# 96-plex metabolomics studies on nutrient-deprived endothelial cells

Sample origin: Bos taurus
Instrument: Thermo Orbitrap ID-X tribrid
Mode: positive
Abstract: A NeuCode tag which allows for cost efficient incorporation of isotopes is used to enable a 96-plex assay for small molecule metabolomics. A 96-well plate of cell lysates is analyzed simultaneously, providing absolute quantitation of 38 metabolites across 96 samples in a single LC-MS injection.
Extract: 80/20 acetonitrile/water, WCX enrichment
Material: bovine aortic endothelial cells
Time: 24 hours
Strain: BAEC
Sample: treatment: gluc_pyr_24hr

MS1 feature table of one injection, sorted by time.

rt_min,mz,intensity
12.80,214.214,1.0e6
12.80,214.212,6.1e5
12.80,210.200,4.9e5
12.80,216.228,1.4e5
12.80,213.182,1.2e5
12.80,260.290,1.7e5
12.80,257.270,1.6e5
12.80,258.276,1.5e5
12.80,257.738,1.3e5
12.80,256.248,1.1e5
12.81,282.279,3.7e5
12.83,216.141,1.3e5
12.83,260.259,5.5e5
12.83,259.758,3.5e5
12.83,256.686,3.5e5
12.83,255.777,2.6e5
12.83,251.276,2.0e5
12.83,251.285,1.8e5
12.83,252.772,1.5e5
12.83,254.210,1.4e5
12.83,254.216,1.2e5
12.84,282.276,7.2e5
12.84,283.288,4.8e5
12.84,277.302,4.4e5
12.84,279.315,4.3e5
12.84,284.291,4.0e5
12.84,283.281,3.9e5
12.84,285.294,3.6e5
12.84,284.736,3.2e5
12.84,279.281,3.0e5
12.84,281.270,2.5e5
12.84,280.259,2.0e5
12.84,280.263,2.0e5
12.84,282.266,1.5e5
12.84,279.257,1.3e5
12.84,277.272,1.3e5
12.84,282.263,1.3e5
12.85,219.216,2.3e5
12.85,216.137,1.7e5
12.85,215.194,1.4e5
12.85,214.225,1.3e5
12.85,250.290,8.2e5
12.85,250.773,7.7e5
12.85,251.789,5.6e5
12.85,260.711,4.8e5
12.85,249.786,4.5e5
12.86,280.247,7.8e5
12.86,282.260,3.2e5
12.86,284.272,2.8e5
12.86,285.297,2.7e5
12.86,283.285,1.9e5
12.86,284.286,1.8e5
12.86,276.317,1.7e5
12.86,276.276,1.5e5
12.86,277.247,1.3e5
12.86,276.802,1.2e5
12.88,211.233,8.7e5
12.88,214.230,1.7e5
12.88,213.217,1.5e5
12.88,258.706,7.9e5
12.88,260.215,6.3e5
12.88,251.287,5.1e5
12.88,251.798,4.9e5
12.88,257.196,4.7e5
12.88,253.311,4.3e5
12.88,256.758,4.1e5
12.88,255.752,3.0e5
12.88,255.251,2.9e5
12.88,258.267,2.8e5
12.88,255.772,2.6e5
12.88,254.265,2.6e5
12.88,256.259,2.5e5
12.88,258.208,2.4e5
12.88,253.716,1.9e5
12.88,259.779,1.3e5
12.89,285.292,4.5e5
12.89,285.283,3.4e5
12.89,283.226,2.3e5
12.89,277.328,1.1e5
12.91,212.144,8.3e5
12.91,211.215,4.8e5
12.91,254.812,9.1e5
12.91,259.236,7.0e5
12.91,249.778,5.8e5
12.91,259.239,3.3e5
12.91,249.782,3.0e5
12.91,250.259,2.4e5
12.91,256.274,2.1e5
12.91,251.270,1.7e5
12.91,254.808,1.7e5
12.91,257.295,1.4e5
12.91,258.735,1.3e5
12.91,259.213,1.3e5
12.91,257.777,1.2e5
12.91,249.745,1.2e5
12.91,257.780,1.1e5
12.91,258.313,1.1e5
12.91,276.296,2.9e5
12.91,283.227,2.6e5
12.91,285.321,2.2e5
12.91,286.296,1.7e5
12.91,282.307,1.2e5
12.91,283.261,1.1e5
12.93,258.225,5.8e5
12.93,259.270,2.7e5
12.93,251.254,2.6e5
12.93,250.752,2.5e5
12.93,251.280,1.3e5
12.93,253.302,1.1e5
12.94,280.234,8.8e5
12.94,282.246,6.6e5
12.94,281.243,6.3e5
12.94,279.228,5.7e5
12.94,281.240,5.6e5
12.94,279.230,5.6e5
12.94,286.260,3.9e5
12.94,284.726,3.6e5
12.94,285.268,2.9e5
12.94,285.254,2.7e5
12.94,283.722,2.6e5
12.94,282.256,2.4e5
12.94,283.720,2.2e5
12.94,286.257,1.6e5
12.94,276.301,1.6e5
12.94,282.232,1.3e5
12.94,279.182,1.3e5
12.94,281.305,1.1e5
12.96,255.203,4.2e5
12.96,256.714,3.1e5
12.96,258.816,2.4e5
12.96,252.295,1.3e5
12.96,250.292,1.1e5
12.96,284.269,3.8e5
12.96,279.293,3.6e5
12.96,282.310,1.8e5
12.96,278.274,1.2e5
12.98,257.805,7.3e5
12.98,253.805,2.9e5
12.98,252.264,1.6e5
12.98,277.278,5.2e5
12.98,278.287,2.6e5
12.98,283.295,2.2e5
12.99,253.753,9.4e5
12.99,255.284,7.9e5
12.99,253.252,7.5e5
12.99,252.256,6.3e5
12.99,257.794,5.5e5
12.99,253.767,4.2e5
12.99,252.253,3.3e5
12.99,257.791,3.1e5
12.99,251.242,2.8e5
12.99,257.286,2.6e5
12.99,255.282,2.5e5
12.99,255.767,2.5e5
12.99,251.751,2.2e5
12.99,251.254,1.7e5
12.99,280.297,4.5e5
12.99,280.235,3.0e5
12.99,282.247,2.4e5
12.99,278.284,1.7e5
12.99,276.274,1.7e5
12.99,282.312,1.3e5
12.99,280.264,1.3e5
12.99,281.289,1.3e5
12.99,280.799,1.2e5
12.99,276.776,1.1e5
13.01,260.805,7.3e5
13.01,253.760,5.1e5
13.01,259.790,4.2e5
13.01,259.810,3.7e5
13.01,252.758,3.2e5
13.01,252.257,3.2e5
13.01,255.739,3.0e5
13.01,260.812,2.8e5
13.01,255.277,2.2e5
13.01,254.783,1.5e5
13.01,255.779,1.3e5
13.01,277.279,3.6e5
13.01,282.320,1.6e5
13.01,278.331,1.5e5
13.03,251.287,8.8e5
13.03,250.784,6.7e5
13.03,250.771,6.5e5
13.03,250.783,5.1e5
13.03,254.732,2.7e5
13.03,251.296,2.3e5
13.03,251.292,2.2e5
13.03,256.758,1.9e5
13.03,254.819,1.5e5
13.03,253.273,1.4e5
13.03,258.273,1.1e5
13.03,282.279,1.7e5
13.03,278.778,1.5e5
13.03,278.788,1.2e5
13.04,251.286,7.4e5
13.04,255.245,5.8e5
13.04,254.812,4.1e5
13.04,251.778,3.5e5
13.04,254.735,2.5e5
13.04,252.274,1.9e5
13.04,284.285,2.8e5
13.04,286.314,2.0e5
13.04,281.289,1.4e5
13.06,251.790,6.4e5
13.06,257.779,5.5e5
13.06,250.785,3.4e5
13.06,253.267,2.6e5
13.06,253.806,2.4e5
13.06,249.746,2.1e5
13.06,251.248,1.7e5
13.06,278.288,2.5e5
13.06,275.817,1.7e5
13.06,277.281,1.6e5
13.06,275.303,1.1e5
13.08,257.290,1.1e6
13.08,256.773,7.1e5
13.08,254.805,4.1e5
13.08,254.275,2.8e5
13.08,257.783,1.8e5
13.08,286.295,3.4e5
13.08,285.289,3.1e5
13.08,277.287,1.8e5
13.08,277.284,1.8e5
13.08,277.786,1.5e5
13.08,281.308,1.2e5
13.08,277.789,1.1e5
13.10,257.779,8.2e5
13.10,259.792,7.6e5
13.10,258.786,6.4e5
13.10,254.767,3.8e5
13.10,258.698,2.9e5
13.10,286.195,6.5e5
13.10,286.198,2.6e5
13.10,285.191,2.3e5
13.10,278.289,1.7e5
13.10,276.699,1.5e5
13.10,275.777,1.4e5
13.11,250.748,1.3e5
13.11,259.771,1.1e5
13.11,286.201,3.6e5
13.11,285.308,3.6e5
13.13,283.301,9.0e5
13.15,250.799,3.5e5
13.15,252.812,3.1e5
13.15,251.805,2.8e5
13.15,258.792,2.7e5
13.15,253.764,2.6e5
13.15,257.277,2.5e5
13.15,251.802,1.6e5
13.15,252.756,1.6e5
13.15,251.251,1.4e5
13.15,251.809,1.3e5
13.15,251.298,1.2e5
13.15,252.300,1.2e5
13.15,282.830,2.3e5
13.15,280.715,1.3e5
13.15,278.308,1.2e5
13.15,276.771,1.1e5
13.17,258.280,4.7e5
13.17,253.311,2.8e5
13.17,253.262,2.4e5
13.17,250.264,1.6e5
13.17,249.279,1.5e5
13.17,252.276,1.2e5
13.17,281.826,2.5e5
13.17,282.224,1.5e5
13.17,275.766,1.3e5
13.17,286.286,1.3e5
13.18,253.286,9.2e5
13.18,249.774,9.0e5
13.18,251.784,8.2e5
13.18,251.289,4.6e5
13.18,260.246,3.2e5
13.18,257.792,2.3e5
13.18,251.226,1.4e5
13.18,283.221,2.2e5
13.18,282.276,1.8e5
13.18,277.785,1.1e5
13.20,257.282,1.0e6
13.20,255.776,7.7e5
13.20,252.286,6.4e5
13.20,252.280,4.9e5
13.20,259.270,4.8e5
13.20,259.799,2.9e5
13.20,256.779,2.8e5
13.20,260.812,2.8e5
13.20,253.291,2.6e5
13.20,280.709,4.8e5
13.20,282.710,4.5e5
13.20,284.286,2.1e5
13.20,280.301,2.1e5
13.20,283.282,1.5e5
13.20,284.291,1.2e5
13.20,286.203,1.1e5
13.20,285.182,1.1e5
13.22,257.788,9.8e5
13.22,258.273,5.9e5
13.22,250.287,5.0e5
13.22,254.743,1.9e5
13.22,252.180,1.8e5
13.22,286.303,6.4e5
13.22,276.784,3.7e5
13.22,279.799,3.1e5
13.22,276.780,3.1e5
13.22,281.308,2.1e5
13.22,284.775,2.1e5
13.22,280.698,2.0e5
13.22,279.703,1.5e5
13.22,279.320,1.2e5
13.22,276.273,1.2e5
13.22,286.231,1.1e5
13.24,251.231,8.0e5
13.24,258.288,5.6e5
13.24,250.289,4.8e5
13.24,255.754,3.5e5
13.24,258.237,3.5e5
13.24,250.730,2.9e5
13.24,249.786,2.8e5
13.24,255.140,2.6e5
13.24,250.279,2.4e5
13.24,249.282,1.8e5
13.24,255.710,1.7e5
13.24,255.809,1.6e5
13.24,253.771,1.4e5
13.24,259.324,1.1e5
13.24,256.327,1.1e5
13.24,251.769,1.1e5
13.24,281.703,1.0e6
13.24,279.187,9.3e5
13.24,278.685,5.5e5
13.24,285.779,2.4e5
13.24,279.193,2.3e5
13.24,285.277,2.1e5
13.24,286.299,1.8e5
13.24,280.260,1.5e5
13.24,279.195,1.4e5
13.24,278.281,1.4e5
13.24,280.808,1.3e5
13.24,275.777,1.1e5
13.25,252.741,9.3e5
13.25,249.765,8.4e5
13.25,251.233,7.9e5
13.25,254.702,6.8e5
13.25,250.288,6.7e5
13.25,250.677,5.8e5
13.25,252.689,5.7e5
13.25,256.248,5.4e5
13.25,251.719,5.1e5
13.25,255.228,4.5e5
13.25,256.305,3.4e5
13.25,252.239,2.9e5
13.25,255.276,2.9e5
13.25,251.217,2.7e5
13.25,251.706,2.5e5
13.25,258.770,2.0e5
13.25,253.294,1.8e5
13.25,249.263,1.7e5
13.25,255.708,1.7e5
13.25,257.766,1.6e5
13.25,252.698,1.4e5
13.25,254.757,1.3e5
13.25,260.220,1.2e5
13.25,286.235,4.9e5
13.25,282.710,3.5e5
13.25,281.716,2.6e5
13.25,277.287,1.3e5
13.25,284.727,1.3e5
13.25,277.768,1.2e5
13.25,278.775,1.1e5
13.27,255.251,8.5e5
13.27,251.734,4.9e5
13.27,249.776,2.2e5
13.27,250.175,1.8e5
13.27,249.783,1.5e5
13.27,258.268,1.5e5
13.27,256.263,1.4e5
13.27,252.263,1.3e5
13.27,259.294,1.3e5
13.27,279.689,1.6e5
13.27,280.728,1.4e5
13.27,280.199,1.3e5
13.27,286.286,1.1e5
13.29,253.258,2.4e5
13.29,257.327,1.8e5
13.29,258.220,1.5e5
13.29,251.791,1.2e5
13.29,256.204,1.1e5
13.29,282.279,3.0e5
13.29,278.285,1.9e5
13.29,282.308,1.9e5
13.29,280.299,1.8e5
13.29,279.293,1.5e5
13.29,279.800,1.5e5
13.29,284.693,1.2e5
13.31,253.799,5.4e5
13.31,259.270,4.3e5
13.31,252.292,2.6e5
13.31,250.772,2.4e5
13.31,255.276,2.2e5
13.31,255.272,2.1e5
